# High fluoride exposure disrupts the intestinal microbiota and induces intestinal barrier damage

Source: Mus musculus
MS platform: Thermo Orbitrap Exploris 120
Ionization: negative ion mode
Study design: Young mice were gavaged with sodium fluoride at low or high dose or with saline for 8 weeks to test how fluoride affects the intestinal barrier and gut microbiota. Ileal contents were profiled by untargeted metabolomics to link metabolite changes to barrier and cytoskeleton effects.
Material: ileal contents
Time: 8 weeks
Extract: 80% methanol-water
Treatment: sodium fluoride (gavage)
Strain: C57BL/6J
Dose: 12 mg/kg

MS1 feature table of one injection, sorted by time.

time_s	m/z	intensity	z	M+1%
57	589.1612	4.0e5	-	-
57	356.0839	3.9e5	-	-
57	326.0736	3.9e5	-	-
57	145.0139	3.7e5	-	-
57	459.1360	3.6e5	-	-
57	311.0984	3.6e5	-	-
57	236.0228	3.6e5	-	-
57	343.1242	3.5e5	-	-
57	231.0981	3.4e5	-	-
57	427.1083	2.8e6	1	17
57	111.0197	2.7e6	-	-
57	204.0873	2.4e6	-	-
57	195.0329	2.0e6	-	-
57	148.0434	1.8e6	-	-
57	249.0069	1.6e6	-	-
57	275.0876	1.6e6	1	13
57	180.0332	1.6e6	-	-
57	185.0564	1.6e6	-	-
57	450.1177	1.6e6	-	-
57	203.0192	1.5e6	-	-
57	218.0665	1.5e6	-	-
57	794.2556	1.5e6	1	36
57	251.0770	1.4e6	1	10
57	458.1154	1.3e6	-	-
57	534.1559	1.3e6	-	-
57	186.0404	1.3e6	-	-
57	234.0072	1.2e6	1	18
57	432.1252	1.1e6	-	-
57	173.0087	1.1e6	-	-
57	311.0006	1.1e6	-	-
57	443.0982	1.0e6	-	-
57	296.0631	9.4e5	-	-
57	451.1205	9.3e5	-	-
57	187.0415	8.7e5	-	-
57	424.1211	8.4e5	-	-
57	232.0458	8.3e5	-	-
57	231.0618	8.3e5	-	-
57	383.1185	8.0e5	-	-
57	444.1364	8.0e5	-	-
57	247.0930	7.6e5	-	-
57	216.0509	7.6e5	-	-
57	392.1124	7.5e5	-	-
57	439.1023	7.4e5	-	-
57	402.1148	7.4e5	-	-
57	322.1136	6.6e5	-	-
57	595.1369	6.5e5	-	-
57	158.0455	6.2e5	-	-
57	424.1019	6.1e5	-	-
57	190.0717	6.0e5	-	-
57	395.0755	6.0e5	-	-
57	209.0564	5.9e5	-	-
57	278.1239	5.8e5	-	-
57	325.1135	5.7e5	-	-
57	200.0561	5.6e5	-	-
57	177.0763	5.6e5	-	-
57	312.0540	5.6e5	1	29
57	151.0257	5.5e5	-	-
57	253.0381	5.5e5	-	-
57	390.1141	5.4e5	-	-
57	189.0400	5.3e5	-	-
57	357.0854	5.3e5	-	-
57	519.1369	5.2e5	-	-
57	430.1570	5.2e5	-	-
57	151.0067	5.2e5	-	-
57	197.9896	5.1e5	-	-
57	337.9994	5.1e5	-	-
57	407.1298	5.0e5	-	-
57	216.0985	4.8e5	-	-
57	183.0156	4.7e5	-	-
57	237.0611	4.5e5	-	-
57	346.1246	4.5e5	-	-
57	174.0405	4.4e5	-	-
57	500.1619	4.4e5	-	-
57	495.1462	4.4e5	-	-
57	384.0928	4.4e5	-	-
57	302.0442	4.3e5	-	-
57	330.1300	4.2e5	-	-
57	490.1416	4.2e5	-	-
57	220.0822	4.0e5	-	-
57	344.1092	3.9e5	-	-
57	245.1137	3.9e5	-	-
57	236.0595	3.7e5	-	-
57	239.0225	3.7e5	-	-
57	956.3090	3.7e5	-	-
57	448.1563	3.6e5	-	-
57	238.0385	3.6e5	-	-
57	232.0823	3.5e5	-	-
57	204.0508	3.5e5	-	-
57	371.1196	3.5e5	-	-
57	473.1504	3.4e5	-	-
57	260.0770	3.4e5	-	-
57	124.0150	3.4e5	-	-
58	429.1255	9.0e5	-	-
58	173.0564	6.0e5	-	-
58	217.0350	5.4e5	-	-
58	202.0716	4.8e5	-	-
58	308.0990	4.5e5	-	-
58	632.2030	6.8e5	1	38
58	328.0890	5.4e5	-	-
58	293.9734	4.9e5	-	-
